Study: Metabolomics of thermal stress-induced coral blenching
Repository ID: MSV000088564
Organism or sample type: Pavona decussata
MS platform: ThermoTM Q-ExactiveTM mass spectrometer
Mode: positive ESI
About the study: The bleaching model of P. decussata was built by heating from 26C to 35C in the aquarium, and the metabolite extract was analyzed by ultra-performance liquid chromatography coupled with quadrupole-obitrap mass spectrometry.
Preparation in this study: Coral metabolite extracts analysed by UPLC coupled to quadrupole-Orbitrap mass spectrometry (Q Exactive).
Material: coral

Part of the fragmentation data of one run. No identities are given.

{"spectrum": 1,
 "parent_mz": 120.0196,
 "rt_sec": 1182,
 "mass_to_charge": [60.958, 61.992, 68.983, 84.960, 86.956, 86.964, 86.993, 87.956, 87.994, 88.953, 88.990, 91.054, 105.003, 106.004, 106.964, 107.001, 111.023, 120.020],
 "y": [69, 35, 46, 112, 55, 48, 250, 68, 80, 363, 41, 357, 999, 284, 95, 157, 51, 78]}

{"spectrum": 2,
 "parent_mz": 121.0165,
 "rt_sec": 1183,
 "mass_to_charge": [60.958, 84.960, 87.994, 88.953, 88.991, 93.070, 97.008, 102.971, 106.005, 106.963, 107.001, 111.024, 121.016],
 "y": [152, 399, 72, 999, 92, 173, 114, 113, 309, 318, 543, 198, 203]}

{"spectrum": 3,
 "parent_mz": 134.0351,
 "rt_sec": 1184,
 "mass_to_charge": [68.983, 84.960, 86.993, 87.994, 91.024, 102.971, 105.004, 106.004, 107.001, 109.035, 119.019, 120.020, 120.981, 121.016, 123.014, 124.015, 125.011, 128.019],
 "y": [85, 385, 250, 40, 66, 97, 999, 194, 91, 49, 531, 124, 58, 62, 369, 77, 30, 25]}

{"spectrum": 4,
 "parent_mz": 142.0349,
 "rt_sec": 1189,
 "mass_to_charge": [56.943, 72.938, 84.960, 86.993, 90.948, 100.025, 105.003, 108.958, 113.019, 113.964, 118.035, 119.019, 123.014, 127.035, 128.019, 129.020, 131.974, 137.029],
 "y": [126, 393, 171, 158, 224, 563, 530, 79, 224, 660, 309, 137, 185, 134, 999, 66, 528, 58]}

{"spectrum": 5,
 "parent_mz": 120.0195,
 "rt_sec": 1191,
 "mass_to_charge": [56.965, 60.958, 68.983, 84.960, 86.993, 87.956, 87.994, 88.953, 88.991, 91.054, 92.058, 97.008, 105.003, 106.004, 106.963, 107.001, 111.024, 120.020],
 "y": [44, 46, 99, 145, 217, 63, 80, 311, 57, 410, 50, 78, 999, 287, 121, 144, 49, 86]}

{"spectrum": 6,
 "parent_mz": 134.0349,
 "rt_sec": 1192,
 "mass_to_charge": [68.983, 77.009, 84.960, 86.993, 87.994, 91.024, 101.008, 102.970, 105.003, 106.004, 107.001, 109.035, 119.019, 120.020, 120.981, 121.016, 123.014, 124.015],
 "y": [73, 34, 390, 229, 43, 57, 31, 113, 999, 206, 94, 37, 572, 130, 61, 57, 358, 79]}

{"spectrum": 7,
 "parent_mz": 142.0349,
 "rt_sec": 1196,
 "mass_to_charge": [56.943, 72.938, 84.960, 86.993, 90.948, 100.025, 105.004, 108.959, 110.009, 113.019, 113.964, 118.035, 119.019, 123.014, 127.034, 128.019, 129.021, 131.974],
 "y": [136, 329, 187, 108, 203, 469, 533, 72, 69, 218, 738, 290, 125, 137, 118, 999, 83, 500]}

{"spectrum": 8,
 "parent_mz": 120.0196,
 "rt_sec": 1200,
 "mass_to_charge": [60.958, 68.983, 69.984, 84.960, 86.956, 86.993, 87.957, 87.994, 88.953, 91.025, 91.055, 92.058, 105.004, 106.004, 106.964, 107.001, 111.024, 120.020],
 "y": [63, 68, 68, 102, 52, 229, 52, 81, 324, 45, 416, 60, 999, 353, 97, 143, 40, 86]}

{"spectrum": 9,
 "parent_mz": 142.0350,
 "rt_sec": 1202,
 "mass_to_charge": [56.943, 72.938, 84.960, 86.993, 90.948, 100.025, 105.004, 108.959, 110.009, 113.019, 113.964, 118.035, 119.019, 123.014, 127.035, 128.019, 131.974, 137.030],
 "y": [124, 314, 184, 128, 204, 488, 453, 60, 60, 218, 642, 290, 107, 159, 124, 999, 468, 60]}

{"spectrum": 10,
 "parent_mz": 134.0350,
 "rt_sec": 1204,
 "mass_to_charge": [68.983, 77.009, 84.960, 86.993, 87.994, 91.024, 102.970, 105.003, 106.004, 107.001, 109.035, 119.019, 120.020, 120.981, 121.016, 123.014, 124.015, 125.011],
 "y": [91, 31, 374, 260, 47, 69, 116, 999, 196, 91, 39, 553, 143, 56, 66, 383, 76, 27]}

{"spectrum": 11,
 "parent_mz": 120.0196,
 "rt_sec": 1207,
 "mass_to_charge": [60.958, 68.983, 84.960, 86.956, 86.964, 86.993, 87.956, 87.994, 88.953, 91.024, 91.055, 92.058, 105.004, 106.004, 106.963, 107.001, 108.958, 120.020],
 "y": [47, 68, 120, 38, 35, 217, 39, 59, 335, 42, 450, 47, 999, 297, 64, 143, 33, 57]}

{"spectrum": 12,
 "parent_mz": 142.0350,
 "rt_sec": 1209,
 "mass_to_charge": [56.943, 72.938, 84.960, 86.993, 90.948, 100.025, 105.003, 108.959, 110.009, 113.019, 113.964, 118.035, 119.019, 123.014, 127.035, 128.019, 129.020, 131.974],
 "y": [122, 370, 132, 123, 234, 545, 513, 66, 59, 256, 630, 357, 103, 183, 110, 999, 66, 513]}

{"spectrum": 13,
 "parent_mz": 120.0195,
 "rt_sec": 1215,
 "mass_to_charge": [60.958, 68.983, 84.960, 86.956, 86.964, 86.993, 87.956, 87.994, 88.953, 88.991, 91.024, 91.055, 105.004, 106.004, 106.963, 107.001, 111.023, 120.020],
 "y": [63, 98, 160, 68, 41, 232, 37, 68, 313, 46, 51, 430, 999, 337, 125, 123, 47, 90]}

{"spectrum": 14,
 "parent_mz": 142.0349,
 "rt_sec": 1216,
 "mass_to_charge": [56.943, 72.938, 84.960, 86.993, 90.948, 100.025, 105.003, 108.958, 113.019, 113.964, 118.035, 119.019, 123.014, 127.035, 128.019, 129.020, 131.974, 137.030],
 "y": [144, 390, 205, 135, 239, 536, 487, 85, 233, 720, 320, 129, 182, 133, 999, 72, 475, 76]}

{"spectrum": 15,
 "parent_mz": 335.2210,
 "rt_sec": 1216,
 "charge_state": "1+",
 "mass_to_charge": [67.055, 79.055, 81.070, 93.071, 95.086, 99.044, 137.059, 139.076, 149.133, 151.075, 151.148, 165.127, 179.143, 189.127, 299.201, 303.231, 317.211, 335.219],
 "y": [254, 222, 226, 240, 315, 150, 294, 446, 199, 158, 198, 152, 366, 176, 156, 306, 172, 999]}

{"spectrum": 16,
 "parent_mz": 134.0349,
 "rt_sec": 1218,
 "mass_to_charge": [68.983, 77.009, 84.960, 86.993, 87.994, 91.024, 102.971, 105.003, 106.004, 107.001, 109.035, 119.019, 120.020, 120.981, 121.016, 123.014, 124.015, 125.011],
 "y": [75, 31, 270, 230, 43, 59, 80, 999, 188, 82, 33, 525, 125, 49, 53, 365, 74, 32]}

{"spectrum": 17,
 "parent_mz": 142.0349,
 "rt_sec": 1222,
 "mass_to_charge": [56.943, 72.938, 84.960, 86.993, 90.948, 100.025, 105.004, 108.959, 110.009, 113.019, 113.964, 118.035, 119.019, 123.014, 127.035, 128.019, 131.974, 137.029],
 "y": [161, 349, 193, 139, 222, 531, 490, 59, 71, 222, 660, 354, 116, 172, 102, 999, 486, 54]}

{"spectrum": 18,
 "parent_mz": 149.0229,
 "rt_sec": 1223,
 "mass_to_charge": [56.965, 73.065, 84.960, 97.008, 102.970, 105.963, 111.023, 120.981, 121.028, 125.003, 134.996, 138.991, 139.018, 149.023],
 "y": [24, 13, 999, 15, 294, 86, 34, 153, 62, 21, 15, 23, 11, 499]}

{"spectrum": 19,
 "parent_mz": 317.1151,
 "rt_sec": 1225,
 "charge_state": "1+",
 "mass_to_charge": [55.968, 57.071, 67.005, 85.095, 106.086, 139.075, 189.127, 197.011, 241.001, 299.201, 306.346],
 "y": [277, 344, 922, 341, 999, 519, 521, 452, 795, 851, 355]}

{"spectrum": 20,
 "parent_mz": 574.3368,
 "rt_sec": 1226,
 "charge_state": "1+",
 "mass_to_charge": [57.071, 115.905, 149.023, 205.086, 212.165, 223.098, 279.158],
 "y": [244, 44, 999, 155, 52, 52, 131]}

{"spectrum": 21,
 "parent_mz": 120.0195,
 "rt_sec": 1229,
 "mass_to_charge": [68.983, 84.960, 86.956, 86.965, 86.993, 87.956, 87.994, 88.953, 88.991, 91.024, 91.055, 92.058, 102.970, 105.003, 106.004, 106.964, 107.001, 120.020],
 "y": [104, 165, 39, 35, 250, 51, 77, 318, 44, 41, 500, 108, 39, 999, 410, 64, 149, 73]}

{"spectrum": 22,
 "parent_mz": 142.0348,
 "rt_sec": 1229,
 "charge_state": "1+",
 "mass_to_charge": [56.943, 72.938, 84.960, 86.993, 90.948, 100.025, 102.971, 105.004, 108.958, 113.019, 113.964, 118.035, 119.019, 123.014, 127.035, 128.019, 129.020, 131.974],
 "y": [121, 337, 174, 139, 213, 490, 52, 491, 56, 219, 587, 328, 114, 167, 105, 999, 53, 449]}

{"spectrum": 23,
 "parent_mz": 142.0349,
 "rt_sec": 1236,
 "mass_to_charge": [56.943, 72.938, 82.014, 84.960, 86.993, 90.948, 100.025, 105.004, 110.009, 113.019, 113.964, 118.035, 119.019, 123.014, 127.035, 128.019, 129.021, 131.974],
 "y": [115, 332, 57, 210, 137, 210, 478, 523, 72, 243, 614, 331, 113, 169, 114, 999, 68, 481]}

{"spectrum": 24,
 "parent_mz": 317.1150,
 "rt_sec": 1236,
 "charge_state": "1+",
 "mass_to_charge": [71.086, 93.070, 95.085, 106.086, 139.075, 149.096, 149.132, 187.149, 189.127, 192.831, 233.153, 299.201],
 "y": [292, 338, 433, 743, 528, 405, 348, 360, 302, 289, 420, 999]}

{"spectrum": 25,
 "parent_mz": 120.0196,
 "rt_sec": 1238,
 "mass_to_charge": [60.958, 68.983, 69.983, 84.960, 86.956, 86.993, 87.994, 88.953, 91.024, 91.055, 92.058, 105.003, 106.004, 106.964, 107.001, 111.023, 120.020],
 "y": [66, 99, 38, 87, 52, 268, 67, 341, 46, 384, 64, 999, 285, 89, 165, 37, 70]}

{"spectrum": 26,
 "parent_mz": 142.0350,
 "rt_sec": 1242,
 "mass_to_charge": [56.943, 72.938, 82.014, 84.960, 86.993, 90.948, 100.025, 105.003, 108.958, 113.019, 113.964, 118.035, 119.019, 123.014, 127.035, 128.019, 129.020, 131.974],
 "y": [110, 340, 55, 161, 130, 197, 485, 519, 80, 205, 635, 304, 93, 169, 130, 999, 73, 476]}

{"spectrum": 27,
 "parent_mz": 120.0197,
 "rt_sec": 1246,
 "mass_to_charge": [60.958, 68.983, 84.960, 86.956, 86.993, 87.994, 88.953, 91.024, 91.055, 92.058, 93.070, 102.970, 105.003, 106.004, 106.963, 107.001, 117.070, 120.020],
 "y": [39, 71, 101, 68, 236, 57, 309, 51, 369, 46, 48, 38, 999, 320, 109, 163, 39, 73]}

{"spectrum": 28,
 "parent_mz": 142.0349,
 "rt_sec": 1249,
 "mass_to_charge": [56.943, 72.938, 84.960, 86.993, 90.948, 100.025, 102.970, 105.004, 108.959, 113.019, 113.964, 118.035, 119.019, 123.014, 127.035, 128.019, 129.020, 131.974],
 "y": [116, 313, 174, 136, 204, 505, 59, 481, 73, 192, 615, 314, 117, 183, 103, 999, 72, 441]}

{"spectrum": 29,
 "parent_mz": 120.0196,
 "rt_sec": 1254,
 "mass_to_charge": [55.935, 60.958, 68.983, 84.960, 86.956, 86.993, 87.994, 88.953, 91.024, 91.054, 105.004, 106.004, 106.963, 107.001, 120.020],
 "y": [34, 28, 60, 115, 62, 237, 49, 300, 38, 304, 999, 261, 81, 121, 75]}

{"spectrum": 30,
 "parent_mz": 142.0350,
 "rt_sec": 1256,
 "mass_to_charge": [56.943, 72.938, 84.960, 86.993, 90.948, 100.025, 105.003, 108.958, 110.009, 113.019, 113.964, 118.035, 119.019, 123.014, 127.035, 128.019, 129.020, 131.974],
 "y": [109, 333, 172, 132, 208, 480, 487, 72, 62, 182, 590, 324, 110, 188, 101, 999, 53, 495]}

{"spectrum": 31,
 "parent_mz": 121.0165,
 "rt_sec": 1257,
 "mass_to_charge": [60.958, 60.961, 70.980, 84.960, 87.955, 88.953, 88.991, 93.070, 97.008, 102.970, 106.004, 106.964, 107.001, 107.052, 111.023, 112.953, 121.017],
 "y": [175, 51, 97, 187, 49, 999, 90, 121, 78, 45, 176, 271, 427, 62, 144, 44, 90]}

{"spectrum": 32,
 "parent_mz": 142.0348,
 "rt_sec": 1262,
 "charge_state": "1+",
 "mass_to_charge": [56.943, 72.938, 84.960, 86.993, 90.948, 100.025, 105.003, 108.958, 110.009, 113.019, 113.964, 118.035, 119.019, 123.014, 127.035, 128.019, 129.020, 131.974],
 "y": [130, 314, 136, 145, 179, 462, 428, 74, 60, 169, 578, 299, 113, 152, 102, 999, 56, 448]}

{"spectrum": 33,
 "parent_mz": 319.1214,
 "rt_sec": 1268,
 "mass_to_charge": [69.070, 81.070, 84.960, 102.971, 120.981, 135.081, 147.081, 173.096, 185.096, 195.117, 199.112, 213.127, 217.159, 265.195, 283.205, 301.216, 302.219, 319.122],
 "y": [37, 27, 946, 203, 88, 29, 32, 27, 34, 28, 32, 27, 59, 53, 147, 241, 37, 999]}

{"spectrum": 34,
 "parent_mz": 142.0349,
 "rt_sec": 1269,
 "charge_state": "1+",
 "mass_to_charge": [56.943, 72.938, 84.960, 86.993, 90.948, 100.025, 105.004, 108.958, 110.009, 113.019, 113.964, 118.035, 119.019, 123.014, 127.034, 128.019, 129.020, 131.974],
 "y": [134, 321, 155, 125, 220, 496, 460, 69, 57, 224, 648, 293, 123, 182, 132, 999, 57, 471]}

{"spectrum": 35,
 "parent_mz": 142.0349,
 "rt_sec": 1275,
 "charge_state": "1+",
 "mass_to_charge": [56.943, 72.938, 84.960, 86.993, 90.948, 100.025, 105.003, 108.958, 110.009, 113.019, 113.964, 118.035, 119.019, 123.014, 127.034, 128.019, 129.020, 131.974],
 "y": [137, 379, 169, 133, 255, 582, 527, 64, 73, 235, 683, 333, 139, 190, 114, 999, 75, 535]}

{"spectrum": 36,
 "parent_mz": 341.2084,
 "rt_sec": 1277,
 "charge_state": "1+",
 "mass_to_charge": [275.111, 341.209],
 "y": [5, 999]}

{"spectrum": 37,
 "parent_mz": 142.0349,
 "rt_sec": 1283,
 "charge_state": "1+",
 "mass_to_charge": [56.943, 72.938, 84.960, 86.993, 90.948, 100.025, 105.003, 108.958, 110.009, 113.019, 113.964, 118.035, 119.019, 123.014, 127.035, 128.019, 129.020, 131.974],
 "y": [118, 339, 204, 141, 207, 470, 475, 82, 70, 222, 621, 343, 114, 166, 92, 999, 71, 456]}

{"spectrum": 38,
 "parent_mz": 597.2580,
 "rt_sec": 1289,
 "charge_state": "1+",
 "mass_to_charge": [66.933, 149.013, 158.996, 177.007, 191.023, 199.028, 203.022, 217.038, 219.018, 237.027, 275.043, 293.054, 311.065, 315.163, 316.167, 333.174, 551.252, 552.257],
 "y": [90, 57, 206, 293, 98, 154, 67, 111, 93, 99, 178, 776, 200, 999, 93, 67, 856, 140]}

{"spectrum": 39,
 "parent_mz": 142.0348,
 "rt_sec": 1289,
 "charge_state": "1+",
 "mass_to_charge": [56.943, 72.938, 84.960, 86.993, 90.948, 100.025, 105.003, 108.959, 110.009, 113.019, 113.964, 118.035, 119.019, 123.014, 127.035, 128.019, 129.020, 131.974],
 "y": [136, 353, 154, 123, 193, 493, 495, 67, 56, 171, 633, 298, 104, 152, 109, 999, 64, 469]}

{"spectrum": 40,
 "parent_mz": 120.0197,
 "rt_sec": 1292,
 "mass_to_charge": [60.958, 68.983, 84.960, 86.956, 86.964, 86.993, 87.994, 88.953, 88.991, 91.024, 91.055, 92.058, 97.008, 105.004, 106.004, 106.963, 107.001, 120.020],
 "y": [49, 86, 144, 35, 35, 242, 89, 371, 49, 40, 314, 36, 58, 999, 341, 97, 149, 100]}

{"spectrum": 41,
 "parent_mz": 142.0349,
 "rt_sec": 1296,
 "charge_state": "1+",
 "mass_to_charge": [56.943, 68.983, 72.938, 84.960, 86.993, 90.948, 100.025, 105.004, 108.958, 113.019, 113.964, 118.035, 119.019, 123.014, 127.035, 128.019, 129.020, 131.974],
 "y": [130, 50, 326, 114, 133, 204, 470, 502, 58, 181, 581, 275, 90, 166, 119, 999, 55, 470]}

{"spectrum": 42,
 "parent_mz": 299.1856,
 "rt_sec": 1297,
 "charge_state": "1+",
 "mass_to_charge": [95.086, 121.016, 151.024, 153.040, 154.039, 167.019, 169.035, 170.035, 171.014, 185.030, 186.030, 217.107, 233.102, 235.118, 236.119, 251.113, 252.114, 299.185],
 "y": [11, 22, 32, 173, 12, 71, 347, 21, 13, 405, 33, 48, 42, 999, 124, 196, 25, 96]}

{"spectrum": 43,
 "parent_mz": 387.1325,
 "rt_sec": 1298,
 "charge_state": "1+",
 "mass_to_charge": [65.065, 263.062, 297.050, 324.326, 325.329, 326.334, 341.127, 359.138, 359.209, 360.141, 377.149, 378.151, 379.129, 387.133],
 "y": [95, 32, 13, 18, 169, 18, 66, 202, 15, 22, 999, 140, 17, 495]}

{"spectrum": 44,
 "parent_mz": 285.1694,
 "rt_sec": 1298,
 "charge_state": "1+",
 "mass_to_charge": [57.070, 71.086, 85.102, 137.008, 153.003, 155.019, 156.019, 171.014, 172.014, 185.030, 219.087, 221.103, 222.104, 237.097, 238.099, 267.210, 285.170],
 "y": [13, 18, 12, 16, 71, 184, 13, 999, 60, 17, 43, 214, 24, 635, 76, 17, 17]}

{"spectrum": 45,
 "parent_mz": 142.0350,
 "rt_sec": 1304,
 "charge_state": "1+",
 "mass_to_charge": [56.943, 72.938, 84.960, 86.993, 90.948, 100.025, 105.004, 108.959, 110.009, 113.019, 113.964, 118.035, 119.019, 123.014, 127.035, 128.019, 129.020, 131.974],
 "y": [140, 377, 177, 130, 225, 525, 492, 80, 69, 192, 644, 322, 103, 183, 82, 999, 77, 472]}

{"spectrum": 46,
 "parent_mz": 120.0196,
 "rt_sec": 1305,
 "mass_to_charge": [60.958, 61.895, 68.983, 69.983, 84.960, 85.946, 86.956, 86.993, 87.994, 88.953, 88.991, 91.024, 91.054, 105.004, 106.004, 106.963, 107.001, 120.020],
 "y": [55, 28, 90, 36, 111, 28, 58, 237, 85, 370, 33, 30, 259, 999, 281, 118, 129, 92]}

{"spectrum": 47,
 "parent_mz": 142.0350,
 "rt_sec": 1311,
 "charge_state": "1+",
 "mass_to_charge": [56.943, 72.938, 84.960, 86.993, 90.948, 100.025, 105.004, 108.959, 110.009, 113.019, 113.964, 118.035, 119.019, 123.014, 127.035, 128.019, 129.020, 131.974],
 "y": [138, 371, 157, 139, 200, 513, 451, 74, 60, 197, 640, 289, 103, 151, 101, 999, 70, 480]}

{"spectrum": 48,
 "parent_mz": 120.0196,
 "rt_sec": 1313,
 "mass_to_charge": [60.958, 68.983, 84.960, 86.956, 86.993, 87.994, 88.953, 88.991, 91.055, 93.013, 96.940, 105.004, 106.004, 106.964, 107.001, 111.024, 120.020],
 "y": [60, 95, 112, 49, 278, 59, 316, 42, 270, 33, 32, 999, 323, 105, 158, 30, 79]}

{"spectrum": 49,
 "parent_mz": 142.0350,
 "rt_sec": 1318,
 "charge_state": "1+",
 "mass_to_charge": [56.943, 72.938, 82.014, 84.960, 86.993, 90.948, 100.025, 105.004, 108.958, 113.019, 113.964, 118.035, 119.019, 123.014, 127.035, 128.019, 129.020, 131.974],
 "y": [122, 321, 64, 181, 138, 204, 510, 490, 66, 202, 587, 336, 135, 180, 114, 999, 71, 412]}

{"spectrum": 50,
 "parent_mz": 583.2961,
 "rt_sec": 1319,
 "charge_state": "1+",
 "mass_to_charge": [143.020, 161.030, 183.051, 201.061, 259.066, 301.201, 302.204, 319.212, 320.215, 337.222, 338.226, 361.222, 375.238, 397.224, 447.260, 481.266, 537.291, 538.295],
 "y": [63, 111, 54, 71, 88, 576, 53, 999, 108, 569, 87, 241, 205, 59, 55, 250, 837, 138]}

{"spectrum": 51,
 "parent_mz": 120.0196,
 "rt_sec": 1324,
 "mass_to_charge": [60.958, 68.983, 84.960, 86.956, 86.993, 87.956, 87.994, 88.953, 88.991, 91.024, 91.055, 93.070, 105.004, 106.004, 106.963, 107.001, 109.035, 120.020],
 "y": [43, 74, 104, 68, 236, 40, 50, 313, 63, 44, 343, 45, 999, 328, 105, 146, 42, 102]}

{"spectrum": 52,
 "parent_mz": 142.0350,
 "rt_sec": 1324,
 "mass_to_charge": [56.943, 65.889, 72.938, 84.960, 86.993, 90.948, 100.025, 105.003, 113.019, 113.964, 118.035, 119.019, 123.014, 127.035, 128.019, 129.020, 131.974, 137.030],
 "y": [116, 59, 330, 167, 132, 197, 506, 450, 191, 549, 298, 118, 161, 108, 999, 63, 417, 56]}

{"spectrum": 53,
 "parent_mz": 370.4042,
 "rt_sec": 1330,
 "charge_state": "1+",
 "mass_to_charge": [57.071, 73.047, 89.060, 91.058, 161.030, 179.040, 285.009, 303.021, 324.326, 341.237, 342.239, 353.245, 355.070, 359.248, 360.251, 361.280, 363.221, 370.404],
 "y": [7, 11, 8, 69, 207, 17, 38, 15, 10, 8, 32, 10, 40, 9, 19, 44, 10, 999]}

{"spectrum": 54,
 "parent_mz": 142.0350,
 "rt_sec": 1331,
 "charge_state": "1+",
 "mass_to_charge": [56.943, 72.938, 84.960, 86.993, 90.948, 100.025, 105.004, 108.959, 110.009, 113.019, 113.964, 118.035, 119.019, 123.014, 127.035, 128.019, 129.021, 131.974],
 "y": [121, 303, 151, 127, 228, 510, 495, 73, 56, 189, 611, 318, 128, 179, 127, 999, 66, 432]}

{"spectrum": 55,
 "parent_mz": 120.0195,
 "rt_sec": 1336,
 "mass_to_charge": [60.958, 68.983, 84.960, 86.956, 86.993, 87.994, 88.953, 88.991, 91.024, 91.055, 92.058, 102.970, 105.004, 106.004, 106.964, 107.001, 109.035, 120.020],
 "y": [40, 96, 145, 43, 277, 55, 230, 37, 56, 258, 49, 53, 999, 326, 81, 152, 36, 95]}

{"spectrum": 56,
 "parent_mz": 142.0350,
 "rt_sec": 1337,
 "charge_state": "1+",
 "mass_to_charge": [56.943, 72.938, 84.960, 86.993, 90.948, 100.025, 105.003, 108.958, 110.009, 113.019, 113.964, 118.035, 119.019, 123.014, 127.035, 128.019, 131.974, 137.029],
 "y": [134, 343, 195, 134, 251, 520, 503, 66, 63, 203, 658, 326, 113, 187, 116, 999, 461, 63]}

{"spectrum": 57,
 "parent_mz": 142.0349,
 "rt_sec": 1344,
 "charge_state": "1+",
 "mass_to_charge": [56.943, 72.938, 82.014, 84.960, 86.993, 90.948, 100.025, 105.004, 108.959, 113.019, 113.964, 118.035, 119.019, 123.014, 127.035, 128.019, 129.020, 131.974],
 "y": [123, 321, 56, 148, 112, 224, 501, 498, 58, 207, 611, 322, 101, 178, 111, 999, 68, 384]}

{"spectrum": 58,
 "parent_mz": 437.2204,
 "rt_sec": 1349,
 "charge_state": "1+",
 "mass_to_charge": [57.070, 69.070, 83.086, 89.060, 109.101, 260.150, 317.179, 318.182, 335.189, 336.192, 349.206, 353.198, 358.205, 377.200, 391.216, 392.221],
 "y": [13, 15, 14, 12, 17, 11, 999, 94, 667, 62, 11, 11, 22, 11, 206, 29]}

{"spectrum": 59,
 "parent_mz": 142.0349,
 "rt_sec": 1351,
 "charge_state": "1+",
 "mass_to_charge": [56.943, 72.938, 84.960, 86.993, 90.948, 100.025, 105.003, 108.958, 110.009, 113.019, 113.964, 118.035, 119.019, 123.014, 127.035, 128.019, 129.021, 131.974],
 "y": [105, 267, 185, 105, 173, 462, 460, 54, 67, 202, 527, 309, 118, 168, 99, 999, 58, 384]}

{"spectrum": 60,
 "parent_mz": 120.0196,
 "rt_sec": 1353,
 "mass_to_charge": [60.958, 68.983, 84.960, 86.956, 86.964, 86.993, 87.956, 87.994, 88.953, 91.055, 92.058, 105.004, 106.004, 106.964, 107.001, 109.035, 111.024, 120.020],
 "y": [99, 82, 100, 67, 54, 269, 59, 98, 501, 307, 44, 999, 380, 178, 155, 42, 55, 112]}
